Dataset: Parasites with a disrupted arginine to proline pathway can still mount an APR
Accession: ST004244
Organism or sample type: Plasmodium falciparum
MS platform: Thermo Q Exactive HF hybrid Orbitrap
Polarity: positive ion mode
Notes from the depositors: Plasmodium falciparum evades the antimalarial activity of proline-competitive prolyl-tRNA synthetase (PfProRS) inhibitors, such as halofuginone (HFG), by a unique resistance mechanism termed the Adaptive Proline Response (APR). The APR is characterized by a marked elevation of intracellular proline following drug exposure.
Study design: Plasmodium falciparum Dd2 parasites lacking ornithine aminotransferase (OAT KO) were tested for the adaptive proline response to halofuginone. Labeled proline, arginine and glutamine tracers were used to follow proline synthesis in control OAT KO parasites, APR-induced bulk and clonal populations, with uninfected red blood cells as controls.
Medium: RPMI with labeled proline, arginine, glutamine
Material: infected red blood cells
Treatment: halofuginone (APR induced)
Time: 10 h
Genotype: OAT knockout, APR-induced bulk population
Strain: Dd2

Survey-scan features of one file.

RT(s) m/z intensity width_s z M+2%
677 158.027 3.0e6 1 - -
677 216.085 1.9e6 3 1 -
678 207.058 3.7e5 12 - -
678 118.086 1.2e6 3 - -
678 184.077 1.2e6 5 - -
678 389.120 1.9e6 8 - -
678 112.112 1.0e6 2 - -
678 329.230 8.9e5 9 1 -
678 172.133 8.4e5 4 - -
679 129.102 1.4e6 5 1 -
679 158.027 3.1e6 3 - -
679 141.000 1.1e6 3 - -
679 118.065 7.8e5 1 - -
679 100.076 3.4e6 2 - -
679 184.079 8.2e5 2 - -
680 167.013 6.8e5 3 - -
681 129.139 3.6e6 1 - -
681 190.163 6.7e5 1 - -
681 216.085 1.6e6 6 - -
682 100.076 3.3e6 2 - -
682 112.112 1.1e6 3 - -
682 130.159 7.1e5 7 - -
682 118.086 1.4e6 4 - -
682 74.096 1.1e6 2 - -
682 172.133 8.7e5 4 - -
682 118.065 7.4e5 6 - -
682 214.093 5.0e5 2 - -
682 187.225 1.5e6 1 - -
683 190.163 2.2e6 1 - -
683 141.000 7.8e5 4 - -
683 84.081 4.6e5 2 1 -
684 167.013 8.3e5 1 - -
684 125.986 1.8e6 3 - -
684 187.225 1.5e6 4 - -
684 199.189 7.8e5 6 - -
684 74.096 1.1e6 1 - -
684 130.086 5.0e5 6 - -
685 129.139 3.2e6 2 - -
685 125.986 1.9e6 2 - -
685 167.013 7.1e5 1 - -
685 190.163 2.3e6 1 - -
686 206.055 3.1e6 1 - -
687 190.163 2.2e6 2 - -
687 184.069 5.8e5 2 - -
687 100.076 3.7e6 3 - -
687 167.013 7.2e5 3 - -
687 194.154 4.7e5 38 - -
687 147.162 7.2e5 2 - -
688 172.133 8.7e5 5 - -
688 118.086 1.3e6 3 - -
688 130.159 7.6e5 7 - -
688 118.065 7.7e5 5 1 -
689 74.096 1.2e6 5 - -
689 129.139 3.4e6 2 - -
689 163.133 7.3e5 21 - -
689 72.081 7.3e5 12 - -
689 184.069 4.8e5 2 - -
689 100.075 3.5e6 2 - -
689 118.086 1.2e6 2 - -
690 129.139 3.4e6 4 - -
690 141.958 5.3e5 2 - -
690 182.985 4.4e5 1 - -
690 179.128 6.0e5 1 - -
690 167.013 6.7e5 3 - -
691 118.086 1.4e6 3 - -
691 124.087 6.1e5 15 - -
691 100.075 3.4e6 1 - -
691 125.986 1.7e6 1 - -
691 112.112 1.1e6 7 - -
691 84.960 7.3e5 9 - -
691 158.027 3.1e6 7 - -
691 216.085 1.9e6 3 - -
691 118.065 7.0e5 2 - -
692 147.169 3.7e6 1 - -
692 172.133 8.2e5 1 - -
692 187.225 1.5e6 2 - -
693 125.986 1.7e6 2 - -
693 72.081 6.8e5 3 - -
693 197.173 5.1e5 3 1 -
694 72.081 7.3e5 3 - -
694 129.139 3.4e6 3 - -
694 118.086 1.3e6 3 - -
694 216.085 1.4e6 1 - -
694 74.096 1.3e6 5 - -
694 130.159 7.7e5 5 - -
694 179.630 2.2e6 2 - -
694 163.133 7.8e5 4 - -
695 112.112 1.0e6 3 - -
695 147.162 7.9e5 4 - -
695 129.139 3.2e6 3 - -
695 187.225 1.6e6 5 - -
695 172.133 8.7e5 3 - -
695 130.159 8.4e5 2 - -
695 279.093 1.5e6 43 - -
696 100.076 3.3e6 3 - -
696 141.000 1.1e6 2 1 -
696 214.084 4.0e5 3 - -
696 206.055 1.1e6 3 - -
697 172.133 8.4e5 2 - -
697 158.027 3.1e6 4 - -
697 216.085 1.8e6 3 - -
697 141.000 1.0e6 6 - -
697 147.162 7.0e5 2 - -
697 84.960 7.0e5 6 - -
697 72.081 6.5e5 3 - -
697 124.087 5.7e5 8 - -
697 100.076 3.7e6 3 - -
697 125.986 1.8e6 2 - -
697 74.096 1.1e6 2 - -
698 185.077 1.4e6 3 - -
698 489.114 1.4e6 6 - -
698 118.065 7.5e5 7 - -
699 158.027 2.4e6 2 - -
699 163.133 6.4e5 2 - -
700 163.133 7.8e5 5 - -
700 147.162 6.5e5 2 - -
700 100.076 3.6e6 2 - -
700 158.027 2.4e6 3 - -
700 216.085 1.7e6 3 - -
700 74.096 9.0e5 3 - -
700 84.960 6.8e5 6 - -
701 118.086 1.4e6 2 - -
701 185.077 1.3e6 2 - -
701 206.055 9.9e5 4 - -
701 130.159 8.2e5 4 - -
701 118.065 7.6e5 3 - -
701 214.093 6.3e5 2 - -
701 112.112 9.6e5 15 - -
701 172.133 8.7e5 5 - -
701 167.013 7.0e5 5 - -
701 147.162 5.9e5 2 - -
701 124.087 5.4e5 2 - -
702 125.986 1.8e6 4 - -
703 187.225 1.4e6 2 - -
703 185.077 9.8e5 3 - -
703 124.087 5.7e5 2 - -
703 100.075 3.5e6 3 - -
703 141.958 8.4e5 1 - -
703 182.985 6.3e5 1 - -
703 146.162 4.2e5 5 - -
704 125.986 1.7e6 2 - -
704 141.000 8.9e5 2 - -
704 158.027 2.7e6 1 - -
704 118.065 7.7e5 2 - -
704 146.162 4.2e5 8 - -
704 129.139 2.8e6 5 - -
704 206.055 5.4e5 4 - -
705 147.162 5.7e5 2 - -
705 171.149 4.1e5 3 - -
705 158.027 2.3e6 4 - -
706 141.000 8.3e5 2 - -
706 84.960 6.2e5 3 - -
706 129.139 2.8e6 2 - -
706 125.986 1.7e6 2 - -
706 172.133 9.0e5 9 - -
706 185.077 8.2e5 4 - -
706 118.086 1.3e6 3 - -
706 72.081 6.7e5 11 - -
706 185.128 5.0e5 1 - -
707 141.000 8.8e5 3 - -
707 118.086 1.3e6 1 - -
707 74.096 1.2e6 7 - -
707 147.162 5.3e5 3 - -
707 182.985 4.3e5 3 - -
707 171.149 3.8e5 6 - -
708 100.075 3.6e6 2 - -
708 179.128 5.9e5 2 - -
709 124.087 5.9e5 11 - -
709 130.159 8.1e5 4 - -
709 84.960 6.9e5 9 - -
709 185.630 3.8e5 2 - -
709 158.027 2.2e6 2 - -
710 129.139 2.4e6 2 - -
710 167.013 6.5e5 3 - -
710 118.065 7.3e5 7 - -
710 185.077 5.8e5 3 - -
711 158.027 2.9e6 2 - -
711 185.128 3.1e6 6 2 -
711 118.086 1.3e6 4 - -
711 369.249 1.3e6 7 1 -
711 146.168 3.8e5 6 - -
711 158.027 2.9e6 2 - -
711 216.085 2.0e6 12 - -
712 141.000 1.0e6 3 - -
712 185.077 5.5e5 4 - -
712 130.159 7.9e5 3 - -
713 100.075 3.6e6 2 - -
713 129.139 2.7e6 4 - -
713 125.986 1.8e6 2 - -
713 172.133 9.2e5 13 - -
713 72.081 5.4e5 4 - -
713 118.086 1.4e6 3 - -
713 163.133 7.6e5 12 - -
713 118.065 7.2e5 5 - -
713 147.162 6.2e5 5 - -
714 158.027 2.6e6 3 - -
714 141.000 9.4e5 2 - -
714 171.149 4.0e5 3 - -
714 100.076 3.3e6 2 - -
714 112.112 7.3e5 2 - -
714 74.096 1.2e6 4 - -
715 194.154 4.1e5 4 - -
715 130.159 7.1e5 2 - -
715 72.081 5.6e5 8 - -
715 124.087 5.2e5 6 - -
715 147.162 5.1e5 3 - -
715 185.077 4.2e5 2 - -
715 141.000 7.5e5 1 - -
715 167.013 7.2e5 5 - -
715 171.149 3.8e5 3 - -
716 185.128 9.6e5 3 - -
716 100.076 3.3e6 1 - -
717 158.027 2.9e6 1 - -
717 141.000 1.0e6 2 1 -
717 100.075 3.6e6 3 - -
717 473.119 4.3e5 6 1 -
718 216.085 1.7e6 7 - -
718 118.065 7.4e5 3 - -
718 194.154 4.0e5 3 - -
718 187.225 1.4e6 2 - -
718 118.086 1.3e6 4 - -
718 112.112 7.7e5 1 - -
719 141.000 9.7e5 1 - -
719 199.188 7.3e5 3 1 -
719 147.162 5.3e5 2 - -
719 171.149 3.9e5 3 - -
719 130.159 7.9e5 3 - -
719 125.986 1.8e6 3 - -
719 187.225 1.7e6 6 - -
719 118.086 1.4e6 2 - -
719 163.133 8.4e5 5 - -
719 112.112 7.3e5 6 - -
719 167.013 6.7e5 2 - -
719 124.087 5.5e5 2 - -
719 197.173 5.2e5 3 - -
721 167.013 5.9e5 3 - -
721 100.075 3.7e6 3 - -
721 84.960 6.6e5 2 - -
721 147.162 4.9e5 3 - -
721 144.982 3.7e5 4 - -
721 125.986 1.7e6 2 - -
721 130.159 8.1e5 2 - -
721 199.188 7.3e5 2 - -
721 163.133 7.0e5 3 - -
721 197.173 5.2e5 1 - -
721 171.149 3.9e5 2 - -
722 158.027 2.8e6 5 - -
722 214.092 5.3e5 2 - -
722 146.168 6.8e5 5 - -
723 129.139 2.3e6 5 - -
723 118.086 1.3e6 2 - -
723 72.081 5.0e5 2 - -
723 194.154 3.9e5 1 - -
723 158.027 2.7e6 2 - -
723 141.000 1.0e6 4 - -
723 118.065 8.3e5 4 - -
723 84.960 6.4e5 3 - -
724 141.000 9.9e5 2 - -
724 125.986 1.8e6 3 - -
724 147.162 5.2e5 4 - -
725 163.133 7.5e5 3 - -
725 167.013 6.9e5 4 - -
725 194.154 4.0e5 3 - -
725 158.027 2.4e6 1 - -
725 118.086 1.4e6 2 - -
726 72.081 4.7e5 2 - -
726 141.959 4.0e5 2 - -
726 163.133 7.8e5 6 - -
726 118.065 6.8e5 2 - -
726 84.960 6.6e5 2 - -
726 197.173 4.4e5 2 - -
726 130.159 8.5e5 5 - -
727 158.027 2.8e6 4 - -
727 141.000 1.0e6 2 - -
727 171.149 3.8e5 7 - -
727 199.188 7.9e5 7 1 -
727 118.065 7.5e5 1 - -
727 147.162 4.8e5 3 - -
728 214.092 6.9e5 1 - -
728 72.081 4.3e5 1 - -
728 125.986 1.7e6 2 1 -
729 182.985 3.7e5 7 - -
729 118.086 1.3e6 4 1 -
729 84.960 6.6e5 3 - -
729 124.087 5.7e5 7 - -
729 72.081 4.7e5 1 - -
730 125.986 1.8e6 5 - -
730 130.159 8.6e5 5 - -
730 112.112 6.6e5 4 - -
730 72.081 4.5e5 1 - -
730 100.076 3.3e6 1 - -
730 158.027 2.4e6 2 - -
731 100.076 3.6e6 3 - -
731 74.096 1.1e6 2 - -
731 172.133 9.2e5 11 - -
731 194.154 4.5e5 12 - -
731 147.162 5.1e5 6 - -
731 187.225 1.4e6 2 - -
731 74.096 1.2e6 4 - -
731 84.960 6.6e5 3 - -
731 112.112 6.2e5 3 - -
732 144.982 3.8e5 10 - -
732 100.076 3.6e6 3 - -
733 158.027 3.1e6 3 - -
733 118.086 1.5e6 11 - -
733 141.000 1.0e6 1 - -
733 118.065 7.5e5 5 - -
733 182.985 5.7e5 2 1 -
733 72.081 4.8e5 9 - -
733 199.189 6.6e5 1 - -
734 214.093 5.8e5 1 - -
735 158.027 2.6e6 1 - -
735 129.139 2.2e6 3 - -
735 125.986 1.7e6 1 - -
735 184.073 3.2e6 4 - -
735 130.159 8.4e5 1 - -
735 163.133 7.3e5 3 - -
735 147.162 4.8e5 1 - -
735 167.013 6.5e5 2 - -
735 171.149 3.9e5 8 - -
736 158.027 2.8e6 2 - -
736 141.000 9.8e5 1 - -
736 118.065 6.9e5 2 - -
736 147.168 2.6e6 13 - -
736 129.139 1.9e6 3 - -
736 84.960 6.6e5 3 - -
736 112.112 5.5e5 2 - -
736 147.162 4.3e5 3 - -
737 141.000 1.0e6 2 - -
737 141.959 9.6e5 2 1 7
738 184.073 2.6e6 2 - -
738 130.159 7.9e5 4 - -
738 144.982 4.0e5 6 - -
738 118.065 6.9e5 2 - -
738 199.189 6.1e5 1 1 -
739 167.013 7.1e5 3 - -
739 196.170 3.8e6 10 - -
739 125.986 1.7e6 2 - -
739 163.133 7.6e5 9 - -
739 100.076 3.5e6 4 - -
739 74.096 1.1e6 3 - -
739 158.027 2.8e6 5 - -
739 141.000 9.7e5 3 - -
739 214.093 5.7e5 1 - -
740 184.073 2.5e6 3 - -
740 84.960 6.5e5 2 - -
740 112.112 5.4e5 3 - -
740 124.087 4.9e5 5 - -
741 118.065 7.5e5 7 - -
741 141.000 9.1e5 1 - -
741 199.188 7.1e5 3 - -
741 112.112 5.5e5 9 1 -
741 141.958 4.6e5 2 - -
741 125.986 1.7e6 4 - -
742 100.076 3.2e6 1 - -
742 279.093 1.5e6 52 - -
742 172.133 9.6e5 33 - -
742 72.081 3.9e5 2 - -
742 167.013 6.3e5 3 - -
742 194.154 4.5e5 19 - -
742 100.075 3.4e6 2 - -
742 158.027 2.5e6 2 - -
742 84.960 6.5e5 4 - -
743 167.013 5.8e5 2 - -
744 141.958 8.9e5 3 - -
744 214.093 5.0e5 1 - -
744 144.982 4.1e5 3 - -
744 141.000 9.9e5 3 - -
745 125.986 1.7e6 1 - -
745 118.086 1.3e6 5 - -
745 167.013 6.1e5 3 - -
745 130.159 7.6e5 2 - -
745 72.081 4.0e5 2 - -
746 84.960 6.2e5 2 - -
746 184.073 2.1e6 2 - -
746 125.986 1.7e6 2 - -
746 199.188 7.5e5 2 - -
746 130.159 7.1e5 1 - -
746 124.087 4.7e5 2 - -
747 100.075 3.4e6 1 - -
747 158.027 2.9e6 4 - -
747 141.000 1.1e6 2 - -
747 84.960 7.0e5 7 - -
747 118.065 7.5e5 3 - -
747 124.087 4.7e5 1 - -
748 100.076 3.2e6 1 1 -
748 196.169 3.9e6 2 1 -
748 100.075 3.4e6 1 1 -
748 184.073 1.9e6 2 - -
748 125.986 1.7e6 1 - -
748 163.133 7.3e5 1 - -
748 72.081 4.0e5 2 - -
749 100.075 3.7e6 2 - -
749 158.027 3.0e6 2 - -
749 216.085 1.9e6 29 - -
749 141.000 1.0e6 3 - -
749 163.133 7.0e5 1 - -
750 125.986 1.6e6 1 - -
750 118.086 1.2e6 3 - -
750 147.162 3.9e5 7 - -
